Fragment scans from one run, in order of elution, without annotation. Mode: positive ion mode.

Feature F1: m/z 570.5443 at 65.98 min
strong (>30%): 423.500 437.519 185.133
medium (5-30%): 553.613 171.114 552.917

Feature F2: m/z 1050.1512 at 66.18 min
strong (>30%): 525.580 524.576 526.583

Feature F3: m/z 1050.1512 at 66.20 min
strong (>30%): 525.671 524.734 526.634

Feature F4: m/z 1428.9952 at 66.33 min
strong (>30%): 851.628 852.676 853.640 850.683 1412.106 879.503 579.683 577.575 878.729 880.648

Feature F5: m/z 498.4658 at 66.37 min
strong (>30%): 480.458 481.452
medium (5-30%): 479.656 489.716 426.483 438.662 424.426 442.410 173.014 470.443

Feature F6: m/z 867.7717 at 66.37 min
strong (>30%): 184.073
medium (5-30%): 146.982 185.077 684.667
weak (<5%): 662.614 684.575 683.656

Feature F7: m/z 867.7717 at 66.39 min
strong (>30%): 808.776
medium (5-30%): 782.754 807.908 684.844 849.901 743.824 184.031
weak (<5%): 726.793 682.742

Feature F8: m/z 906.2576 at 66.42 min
strong (>30%): 184.073
medium (5-30%): 355.070 341.017 221.084 359.028 281.051 149.045 185.077 225.043 299.061

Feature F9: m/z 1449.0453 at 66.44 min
strong (>30%): 873.610 875.604 847.561 874.634 871.632 853.621 855.640 899.663 601.745 849.672

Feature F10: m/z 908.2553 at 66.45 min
strong (>30%): 184.073 355.070 221.084 341.017 281.051 359.029 149.045 357.067 225.043
medium (5-30%): 356.071

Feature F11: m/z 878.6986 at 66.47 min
strong (>30%): 183.966 604.605 818.728 819.716
medium (5-30%): 737.702 835.734 465.433 437.327 860.861 423.491

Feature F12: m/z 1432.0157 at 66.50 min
strong (>30%): 1413.753 1154.115 885.832 849.657 1045.086 1414.524 1157.973
medium (5-30%): 575.655 1372.326 734.797

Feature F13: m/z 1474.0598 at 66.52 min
strong (>30%): 899.628 871.551 881.552 853.550 873.482
medium (5-30%): 603.637 875.679 575.642 897.623 855.673

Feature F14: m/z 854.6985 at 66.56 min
strong (>30%): 183.966
medium (5-30%): 795.680 794.677 713.778 811.663 810.716 712.752
weak (<5%): 836.888

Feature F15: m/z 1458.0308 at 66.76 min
strong (>30%): 880.651 881.739 1440.444 606.714 879.669 897.774 852.541 807.712 857.784 1397.271

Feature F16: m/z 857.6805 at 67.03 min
strong (>30%): 857.682
medium (5-30%): 184.073 281.172 601.443 575.427
weak (<5%): 599.500 185.077 577.518 745.558

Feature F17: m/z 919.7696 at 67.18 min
strong (>30%): 184.073
medium (5-30%): 146.982 736.632
weak (<5%): 185.077

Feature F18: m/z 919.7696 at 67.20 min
strong (>30%): 860.641 859.705 901.917 832.735 637.544 837.829 550.666
medium (5-30%): 903.056 648.701 663.640

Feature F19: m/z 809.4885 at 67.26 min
strong (>30%): 435.428 417.424
medium (5-30%): 339.983 792.540 749.612
weak (<5%): 791.684 684.714 750.627

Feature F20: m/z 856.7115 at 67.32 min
strong (>30%): 183.960
medium (5-30%): 715.711 838.871 796.715 837.985
weak (<5%): 184.893

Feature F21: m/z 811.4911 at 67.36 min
strong (>30%): 751.577 752.571 436.475 435.462
medium (5-30%): 767.666 417.377 437.532 627.639 793.627 792.581

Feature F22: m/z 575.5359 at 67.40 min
strong (>30%): 557.624 265.226 237.224 556.945
medium (5-30%): 558.686 501.385 305.228 135.055 321.352 539.759

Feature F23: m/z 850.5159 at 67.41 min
strong (>30%): 184.073 791.592 146.982
medium (5-30%): 645.617 667.600

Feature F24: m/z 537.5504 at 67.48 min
strong (>30%): 482.553 483.532
medium (5-30%): 462.517 463.537
weak (<5%): 444.484

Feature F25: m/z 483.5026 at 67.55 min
strong (>30%): 97.101 103.075 95.085 329.173 150.136 125.096 343.186 149.133 136.120 139.112

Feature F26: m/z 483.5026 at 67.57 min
strong (>30%): 465.451 411.443 466.542
medium (5-30%): 463.502 343.384 393.366 328.383 474.963 427.668 412.505

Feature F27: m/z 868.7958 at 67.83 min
strong (>30%): 184.073
medium (5-30%): 685.666 146.982 809.659 207.998

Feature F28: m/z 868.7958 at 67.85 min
strong (>30%): 809.822
medium (5-30%): 783.770 809.167 184.112 851.835 850.746 810.735 685.853 744.608 745.773

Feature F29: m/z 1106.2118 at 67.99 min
strong (>30%): 553.611 552.608 554.614
medium (5-30%): 296.331

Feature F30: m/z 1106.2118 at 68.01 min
strong (>30%): 553.646 552.955
medium (5-30%): 554.466

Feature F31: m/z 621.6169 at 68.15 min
strong (>30%): 435.515 379.438 407.490 603.747 351.409 347.390 463.532 309.284 239.185 297.276

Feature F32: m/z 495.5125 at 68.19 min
strong (>30%): 439.312 341.396 383.440 313.352 327.380 369.426 397.487 355.424 299.331 285.311

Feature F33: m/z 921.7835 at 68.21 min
strong (>30%): 552.607 184.073
medium (5-30%): 146.982 370.402 738.641
weak (<5%): 737.641

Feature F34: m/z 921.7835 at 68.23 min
strong (>30%): 552.712
medium (5-30%): 862.844 861.902 494.595 904.080 522.509 493.555 521.601 648.675 437.470

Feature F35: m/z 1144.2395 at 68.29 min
strong (>30%): 592.812 1126.251 552.833
medium (5-30%): 986.135 839.086 1108.105 788.875 891.721 1100.567 1084.143

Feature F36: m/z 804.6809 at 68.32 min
strong (>30%): 183.998
medium (5-30%): 522.594 786.850 605.622 533.533 549.570 547.516 787.764 540.580 745.599

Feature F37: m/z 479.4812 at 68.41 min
strong (>30%): 425.518
medium (5-30%): 461.489 405.461 426.525 407.442

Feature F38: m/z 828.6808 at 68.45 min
strong (>30%): 183.956
medium (5-30%): 769.673 810.875 768.764 687.751
weak (<5%): 809.920

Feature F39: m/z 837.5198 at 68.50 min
strong (>30%): 463.547 445.528 778.762
medium (5-30%): 340.101 820.290 462.727
weak (<5%): 777.698

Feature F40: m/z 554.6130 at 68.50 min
strong (>30%): 554.615 297.335 296.332
medium (5-30%): 535.602 536.605
weak (<5%): 298.338 301.330 300.326

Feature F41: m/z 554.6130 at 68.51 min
strong (>30%): 535.772
medium (5-30%): 536.763

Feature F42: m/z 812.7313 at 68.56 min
strong (>30%): 184.073 207.998
medium (5-30%): 605.550 146.982 339.290 120.966 627.532

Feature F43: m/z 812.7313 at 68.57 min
strong (>30%): 537.554
medium (5-30%): 795.662 753.654 627.565 794.749 539.490 474.359 553.449
weak (<5%): 752.742 725.627

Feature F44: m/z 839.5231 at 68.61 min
strong (>30%): 780.685 779.675 465.498 463.471 464.506 445.470 447.488
medium (5-30%): 792.575 446.529 822.510

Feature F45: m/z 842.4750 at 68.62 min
strong (>30%): 825.826 521.555 495.533 597.608 625.637
medium (5-30%): 569.562 392.361 184.094 313.302 824.981

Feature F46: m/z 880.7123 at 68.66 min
strong (>30%): 820.790 821.762 184.020
medium (5-30%): 535.610 819.850 579.671 863.057 863.983
weak (<5%): 837.835

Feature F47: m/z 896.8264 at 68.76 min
strong (>30%): 184.073
medium (5-30%): 207.998 146.982
weak (<5%): 185.077 689.643 95.085 713.634 691.645

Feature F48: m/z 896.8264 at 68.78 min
strong (>30%): 879.861 837.760 879.003 811.735
medium (5-30%): 507.732 599.649 735.763 721.803 625.707 836.919

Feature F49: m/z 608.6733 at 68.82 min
strong (>30%): 591.662 590.873 341.381
medium (5-30%): 300.313 552.374 340.377 284.275 285.279 356.415 590.043

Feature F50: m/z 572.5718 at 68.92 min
strong (>30%): 555.255
medium (5-30%): 554.235 411.442 564.092 517.553 263.312 514.471 540.543 536.870 429.118

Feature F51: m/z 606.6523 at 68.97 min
strong (>30%): 356.428 340.418 588.631 551.357 284.296 300.344 228.220 589.699
medium (5-30%): 495.313 338.392

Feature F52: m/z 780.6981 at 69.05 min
strong (>30%): 535.537 509.523 521.543 507.534 495.524 563.572
medium (5-30%): 481.490 523.546 549.544 763.763

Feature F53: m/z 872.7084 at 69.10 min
strong (>30%): 183.975
medium (5-30%): 855.809 854.901 687.768 853.895 813.694 645.586 573.658 617.609 601.547

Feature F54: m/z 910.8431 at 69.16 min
strong (>30%): 635.717 893.903 634.677 581.565 893.146 852.842 507.550 479.581 825.721
medium (5-30%): 580.588

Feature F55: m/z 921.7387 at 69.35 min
strong (>30%): 575.582 576.557 904.842
medium (5-30%): 903.797 650.570 622.587 649.599 621.553 311.211 293.208

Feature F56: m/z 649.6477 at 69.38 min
strong (>30%): 375.453 407.438 435.468 351.342 463.472 631.752 393.365 239.178 297.336 607.646

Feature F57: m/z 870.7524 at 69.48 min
strong (>30%): 184.073 281.172
medium (5-30%): 597.483 100.117 229.944 311.777 361.820 679.325 513.895 655.139

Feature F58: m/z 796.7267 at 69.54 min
strong (>30%): 550.594 496.539 522.571 524.568 551.576 523.569 549.613
medium (5-30%): 495.552 578.616 521.583

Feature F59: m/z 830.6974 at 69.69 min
strong (>30%): 183.997
medium (5-30%): 689.790 812.815 575.629 576.623 601.604
weak (<5%): 811.869

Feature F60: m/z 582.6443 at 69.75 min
strong (>30%): 563.895
medium (5-30%): 325.606 297.598 324.599 296.587 353.625
weak (<5%): 352.610

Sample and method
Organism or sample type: Homo sapiens
Instrument: LTQ Orbitrap Velos
Study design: Human Calu-3 2B4 lung cells were mock-treated or infected with MERS-CoV variants (icMERS, RFP-reporter, and deletion mutants delta16, delta35, delta4b) and sampled over a time course. Lipid extracts were analysed to study the host lipidome response to infection.
This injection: material: Calu-3 2B4 cells; method: lipidomics, positive mode; time: 7 hours; treatment: MERS-CoV delta35 mutant infection
Study: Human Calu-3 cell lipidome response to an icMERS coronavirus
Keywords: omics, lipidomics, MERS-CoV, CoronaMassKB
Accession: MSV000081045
